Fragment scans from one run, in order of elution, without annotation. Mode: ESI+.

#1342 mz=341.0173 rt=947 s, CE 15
top: m/z 324.985 326.968
high: m/z 240.230 240.235 296.917 325.991 326.961 341.021
mid: m/z 122.098 130.064 166.124 170.095 189.113 192.175 193.224 203.161 214.163 221.092 229.172 240.246 241.235 250.969 281.052 282.054 288.832 294.936 295.943 298.908 298.918 316.304 325.980 326.983 327.142 327.961 327.969 327.976

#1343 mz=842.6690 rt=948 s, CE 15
top: m/z 842.670
mid: m/z 111.079 156.106 169.070 241.170 271.226 281.060 305.012 313.281 352.163 355.063 372.769 384.251 385.223 435.389 473.167 512.554 574.274 577.497 628.639 637.663 648.901 654.953 665.804 712.992 730.595 736.504 747.349 771.842 787.074 794.546 805.435 807.380 808.859 809.231 840.834

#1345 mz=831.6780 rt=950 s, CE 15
top: m/z 281.050 355.069
high: m/z 147.066 207.032 221.084 266.999 282.052 341.017 356.069 357.066
mid: m/z 222.084 267.998 283.046 324.839 326.964 342.017 343.013 400.982 415.032 415.043 416.037 429.084 503.106 831.672 831.690
low: m/z 149.043 265.022 324.983 327.965 358.065 382.327 400.989 429.093 430.089 489.052 563.492

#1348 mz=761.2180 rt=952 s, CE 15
top: m/z 281.049 282.051 283.046
high: m/z 147.066 149.063 173.030 207.031 221.085 222.085 223.082 266.999 268.998 281.056 284.051 341.017 342.012 342.025 343.010 343.022 357.063 415.035 417.040 431.082 505.101 761.215
mid: m/z 267.996 299.059 325.989 327.967 328.961 356.068 416.040 417.030 418.038 430.084 506.107

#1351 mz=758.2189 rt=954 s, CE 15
top: m/z 281.051
high: m/z 147.065 207.032 221.085 282.051 326.966 341.018 342.018 415.035
mid: m/z 149.045 266.999 283.045 324.986 343.014 355.068 367.440 416.035 429.088 430.086 503.100 504.108 758.216
low: m/z 148.066 222.086 223.082 265.016 283.052 328.961 343.024 356.065 357.068 374.004 417.029 431.084 503.112 505.110

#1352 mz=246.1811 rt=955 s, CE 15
top: m/z 117.102 190.999 207.033
high: m/z 100.075 158.924 191.004 192.982 208.030 209.010
mid: m/z 105.855 115.004 118.087 118.105 118.999 122.062 133.014 150.100 152.064 155.057 160.951 163.078 173.042 174.968 175.977 176.103 191.118 191.223 192.001 192.976 193.001 193.818 195.000 202.120 210.990 225.038 231.146

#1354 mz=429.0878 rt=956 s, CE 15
top: m/z 147.067 324.985 341.015
high: m/z 147.062 149.046 207.033 325.989 326.965 326.971 341.022 342.019 343.015
mid: m/z 127.855 136.063 144.926 148.063 148.071 149.050 149.060 150.046 193.976 247.723 265.024 294.930 309.274 311.293 316.374 326.989 327.977 330.310 342.010 358.103 359.031 369.300 400.983 411.346

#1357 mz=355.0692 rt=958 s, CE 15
top: m/z 250.968 266.998
high: m/z 222.938 252.967 268.000 268.995 324.985
mid: m/z 101.927 107.846 112.111 125.085 168.007 178.963 212.091 222.932 251.970 267.993 268.977 269.001 285.007 287.183 292.249 339.183 341.021
low: m/z 135.118 218.251 243.844 252.945 253.945 254.956 275.208 295.097 326.964 340.144 342.016 355.069

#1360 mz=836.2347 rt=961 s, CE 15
top: m/z 281.051 355.068 356.070 537.485 551.503 563.503
high: m/z 221.086 222.082 223.082 282.045 282.054 283.045 284.049 343.016 357.061 357.070 358.066 416.033 549.477 551.488 564.505 565.502 565.515 565.526 566.531 577.520 578.524 836.245
mid: m/z 266.996 267.003 268.999 283.053 313.272 328.960 552.496 579.535

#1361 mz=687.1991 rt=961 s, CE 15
top: m/z 341.020 343.015 431.083
high: m/z 147.065 207.032 209.026 209.033 221.084 222.086 223.083 266.999 268.995 281.050 282.050 283.044 283.053 324.983 342.013 342.024 344.019 355.075 356.068 357.069 402.980 429.086 430.085 430.095 432.078 432.089
mid: m/z 208.032 266.992 269.003 281.057 285.012 400.984 687.202

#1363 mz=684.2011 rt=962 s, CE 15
top: m/z 341.017
high: m/z 147.065 207.033 221.085 266.999 281.052 342.017 343.016 355.069 429.088 430.088
mid: m/z 267.999 268.996 282.050 324.986 325.985 356.071 357.068 364.675 400.982 401.984 431.087 684.200
low: m/z 148.066 149.043 149.047 208.033 222.088 223.065 223.080 225.045 290.924 359.030 433.709 475.005 501.066

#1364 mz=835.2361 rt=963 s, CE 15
top: m/z 221.083 281.052 283.049 355.068 356.070 357.068 563.501 565.518
high: m/z 147.067 148.067 207.032 209.029 222.084 223.077 266.998 267.999 268.996 282.047 282.053 284.051 341.019 342.018 343.021 357.061 358.063 358.073 400.985 401.987 417.032 537.482 551.503 577.518 835.239
mid: m/z 208.034 402.978 431.084

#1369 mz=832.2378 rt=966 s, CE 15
top: m/z 221.084 281.051 355.069
high: m/z 147.065 207.032 266.999 282.051 341.017 356.070 357.067 400.983
mid: m/z 149.044 222.084 223.082 268.000 283.047 326.960 326.967 327.965 342.016 415.035 429.088 430.089 503.106 652.717 783.259 832.236
low: m/z 148.066 222.089 265.021 267.993 268.995 324.983 343.015 416.035 417.038

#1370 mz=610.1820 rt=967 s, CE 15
top: m/z 221.084 266.999 355.070
high: m/z 147.067 268.001 281.048 282.051 356.070 400.979
mid: m/z 148.067 149.045 185.038 207.034 223.087 231.045 250.966 265.015 268.998 285.007 326.966 357.065 357.071 400.989 401.988 415.040 610.186
low: m/z 222.090 255.230 283.048 311.292 358.063 401.974 402.981 416.034 476.197 489.056

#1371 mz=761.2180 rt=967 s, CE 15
top: m/z 281.051 282.052 283.048
high: m/z 147.066 149.037 221.084 222.084 284.051 328.960 341.015 342.018 343.015 355.071 357.068 417.029 417.039 430.088 431.087
mid: m/z 148.070 207.030 208.031 209.029 266.999 268.002 268.998 326.963 327.967 344.012 356.069 358.063 415.039 416.034 429.087 505.098 506.104 761.210

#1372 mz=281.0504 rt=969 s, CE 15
top: m/z 248.986 265.020
high: m/z 176.987 179.002 191.003 202.051 205.017 207.034 222.940 248.993 249.989 250.969 266.018 266.998 281.050
mid: m/z 119.998 128.064 151.023 178.966 188.985 192.976 192.983 193.977 194.979 201.049 203.003 213.763 221.166 236.991 239.164 251.001 251.964 266.028 267.013 268.001 268.974

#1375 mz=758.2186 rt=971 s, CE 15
top: m/z 281.051
high: m/z 147.066 207.033 221.084 282.051 326.965 341.017 415.036
mid: m/z 149.045 222.087 266.998 283.050 324.987 327.964 342.012 342.020 343.012 355.064 355.071 356.067 429.088 430.087 503.107 504.110 758.217
low: m/z 148.067 208.034 223.082 225.045 265.018 325.987 328.967 400.982 416.038 417.035 431.085

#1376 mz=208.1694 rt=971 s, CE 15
top: m/z 192.138 193.145 208.169
high: m/z 162.093 176.105 177.115 178.121 178.126
mid: m/z 163.096 176.110 194.151
low: m/z 108.085 110.057 110.085 122.059 130.019 135.065 135.079 139.089 148.075 149.081 149.088 152.105 152.110 153.113 165.115 179.127 192.194 193.171 194.129 194.140 194.182 206.042

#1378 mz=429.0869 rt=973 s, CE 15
top: m/z 147.066 341.015 341.022
high: m/z 207.031 208.033 311.295 324.982 324.991 326.958 326.965 342.016
mid: m/z 102.054 137.059 148.067 149.046 149.059 150.047 173.100 181.074 191.003 195.146 209.143 268.051 325.804 325.992 326.976 326.986 327.966 342.028 343.015 349.352 355.736 382.345 387.953 415.032 429.091

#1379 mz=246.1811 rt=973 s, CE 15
top: m/z 191.000 207.033
high: m/z 117.102
mid: m/z 100.077 106.076 110.059 117.106 118.999 119.035 119.087 124.089 136.061 145.089 171.061 175.977 192.000 192.976 192.981 192.999 204.973 208.029 208.035 208.231 209.016 210.013 210.991 214.102 219.086 233.202 246.180
low: m/z 124.052 143.119 174.834 189.023 231.110 231.147

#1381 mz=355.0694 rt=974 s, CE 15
top: m/z 250.969 266.998
high: m/z 250.964 251.967 268.001 268.995
mid: m/z 178.962 178.967 206.995 222.932 222.938 252.964 253.967 268.984 316.317 324.987 326.968 341.019
low: m/z 165.026 179.966 198.091 236.741 252.974 253.949 268.297 269.982 296.709 296.916 314.936 325.725 328.011 334.084 339.178 347.915 352.352 355.071

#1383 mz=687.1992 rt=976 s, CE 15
top: m/z 221.085 342.019 343.014 431.083
high: m/z 147.067 207.032 208.031 209.029 222.084 223.084 266.999 268.995 269.999 281.050 282.051 283.047 341.009 341.018 344.017 355.071 356.076 357.066 369.126 400.985 429.087 430.087 431.092
mid: m/z 149.044 149.064 324.988 326.981 356.062 358.069 402.984 432.086 687.202

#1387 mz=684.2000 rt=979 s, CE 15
top: m/z 341.017
high: m/z 147.066 207.033 221.084 266.999 281.051 342.017 355.069 429.086
mid: m/z 208.033 222.085 223.079 267.998 268.996 282.052 324.985 325.985 343.016 356.071 357.066 400.983 401.981 430.086 430.095 431.086 684.196
low: m/z 148.066 149.042 209.031 225.042 326.965 326.984 343.008 344.015 357.075 359.028

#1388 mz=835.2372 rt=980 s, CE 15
top: m/z 221.083 281.049 355.070 356.069 357.069
high: m/z 147.066 207.031 222.087 266.998 268.997 282.047 282.054 283.047 326.965 341.016 342.017 343.014 356.077 357.061 358.067 402.980 565.517 835.232
mid: m/z 149.044 223.078 223.084 267.996 268.004 284.052 327.967 328.963 344.011 400.983 417.030 551.498 563.500

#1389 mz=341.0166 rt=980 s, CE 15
top: m/z 240.233 324.983 324.994 326.969
high: m/z 241.243 254.940 281.213 283.944 296.298 296.914 325.024 325.990 326.957 326.992 341.018
mid: m/z 106.066 114.068 120.984 135.115 161.116 171.085 186.988 206.124 220.108 226.205 240.822 241.237 251.962 264.978 297.167 298.926 308.960 311.120 313.142 326.181 327.969

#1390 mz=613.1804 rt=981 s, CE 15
top: m/z 268.998 356.072 357.064
high: m/z 147.064 148.065 150.066 221.081 221.087 222.082 222.091 223.080 223.092 266.995 267.002 268.001 281.049 283.048 355.064 355.070 357.071 358.069
mid: m/z 149.062 159.120 185.039 207.046 231.045 267.018 269.991 297.102 326.964 359.067 386.946 387.954 401.986 402.981 403.977

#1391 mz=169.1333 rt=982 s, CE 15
top: m/z 111.093 122.063 157.099 169.130
high: m/z 124.090 128.058 136.074

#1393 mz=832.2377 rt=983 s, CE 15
top: m/z 221.084 281.051 355.069
high: m/z 147.066 207.032 266.999 282.051 341.018 356.069 357.067
mid: m/z 148.067 208.033 222.085 268.001 283.054 326.961 326.967 342.015 356.076 400.983 401.986 415.036 416.035 429.087 430.088 832.242
low: m/z 149.044 223.080 268.995 283.046 324.989 327.969 343.011 417.032 503.100 504.111

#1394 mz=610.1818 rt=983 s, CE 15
top: m/z 221.085 266.998 281.050 355.069
high: m/z 147.066 267.997 356.072 357.066 400.984
mid: m/z 148.065 149.045 207.033 222.083 222.091 250.967 265.018 268.003 268.995 282.050 282.057 283.050 285.010 326.967 356.062 384.953 401.990 402.981 415.030 415.043 610.184
low: m/z 148.070 265.025 269.002 327.964 358.069 401.978

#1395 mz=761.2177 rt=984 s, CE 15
top: m/z 281.050 282.052 283.049
high: m/z 147.066 207.032 208.034 221.084 222.084 267.002 328.962 341.018 342.019 343.015 431.084 761.212
mid: m/z 149.043 149.064 209.032 222.090 223.087 268.996 284.050 325.986 326.967 326.987 344.013 355.069 356.069 356.077 357.067 417.030 430.085 504.109 505.097 505.113 506.112

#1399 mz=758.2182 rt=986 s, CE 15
top: m/z 281.051
high: m/z 147.066 207.033 221.084 282.052 283.049 326.965 341.017 355.069 429.088
mid: m/z 149.046 266.999 327.963 342.017 343.020 356.070 415.028 415.036 416.034 430.088 503.106 504.107 505.103 758.212
low: m/z 208.032 222.084 222.089 223.082 265.021 299.062 324.984 328.965 343.011 357.071 417.032 431.082

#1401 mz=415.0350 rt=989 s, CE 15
top: m/z 326.964
mid: m/z 327.960 327.967 328.962 384.945 400.984
low: m/z 118.075 142.084 147.066 166.094 168.137 177.165 193.172 198.133 237.086 276.152 310.273 328.956 329.228 329.956 329.970 344.975 345.978 356.292 384.975 386.936 399.280

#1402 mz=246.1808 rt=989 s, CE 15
top: m/z 191.000 207.033
high: m/z 117.104 164.984 192.003
mid: m/z 100.074 107.047 113.987 145.076 159.067 160.085 162.125 167.070 170.079 189.022 192.975 202.190 208.031 209.010 209.036 216.114 218.138 226.043 229.107 238.784
low: m/z 105.073 162.934 172.072 179.105 180.981 182.062 188.108 204.122 204.175 225.045 231.091

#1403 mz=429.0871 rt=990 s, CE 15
top: m/z 147.064 147.068 324.986 325.987 341.018
high: m/z 149.047 207.034 326.960 326.970 326.984 342.020 343.008
mid: m/z 105.022 148.064 148.069 149.043 150.042 151.043 207.081 238.253 267.215 271.141 309.008 311.289 312.301 325.328 327.071 327.970 342.013 343.016 343.026 344.013 344.027 348.070 372.169 415.039

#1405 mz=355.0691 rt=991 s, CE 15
top: m/z 266.998
high: m/z 222.937 250.963 250.970 251.967 267.997
mid: m/z 100.073 178.964 179.106 196.972 202.825 206.995 252.967 268.978 268.998 276.934 285.007 296.918 324.985 326.960 339.186 341.019
low: m/z 143.139 146.124 158.824 177.090 184.116 222.932 236.950 241.100 257.977 285.016 299.086 320.034 342.201 344.329

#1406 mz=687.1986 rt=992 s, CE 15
top: m/z 341.018 343.015 431.084
high: m/z 147.065 207.032 209.027 221.086 222.090 223.085 267.000 267.999 268.998 281.051 283.052 324.986 342.018 344.009 344.021 345.016 355.070 356.069 357.060 357.069 358.067 402.978 429.087 430.081 430.091 432.086 687.207
mid: m/z 222.083 223.076 282.053 325.987 357.076 401.984

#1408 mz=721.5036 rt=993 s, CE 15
top: m/z 156.194
high: m/z 154.120 156.992 482.398
mid: m/z 126.089 212.111 221.134 279.099 293.963 296.287 297.329 299.050 308.321 310.308 312.329 326.348 335.764 339.321 341.012 347.360 430.697 516.798 547.151 548.144 577.220 580.351 580.537 620.119 651.655 682.795 695.451 703.694 704.128 706.346 706.466 721.505

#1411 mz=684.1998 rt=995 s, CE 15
top: m/z 341.017 429.087
high: m/z 147.066 207.032 221.084 267.000 281.051 342.018 343.013 355.071 430.087
mid: m/z 149.045 208.033 222.086 225.044 268.000 324.986 325.989 343.022 356.069 357.071 400.976 400.986 431.084 431.092 684.201
low: m/z 148.067 223.083 265.018 282.054 295.105 360.028 401.979 402.983 474.998 605.694

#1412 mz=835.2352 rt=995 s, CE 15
top: m/z 221.084 281.051 283.049 355.068 356.069 357.068
high: m/z 147.066 207.033 222.086 223.081 266.999 268.000 282.050 283.055 341.015 342.016 343.014 358.068 359.063 835.233
mid: m/z 149.043 208.031 223.091 267.005 268.996 282.059 284.048 326.965 327.970 341.022 342.024 400.988 402.983 416.035 417.035 431.085

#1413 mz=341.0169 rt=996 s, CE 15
top: m/z 324.986 326.964
high: m/z 147.953 240.230 240.236 297.922 325.989 327.966
mid: m/z 121.894 130.078 135.116 155.081 168.985 169.048 169.098 174.133 183.169 198.226 204.110 227.148 231.061 241.233 241.240 243.131 248.988 280.116 287.149 296.294 312.958 341.021
low: m/z 158.068 191.131 226.213 229.114 267.978 326.265

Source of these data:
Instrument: Waters SYNAPT G2-S
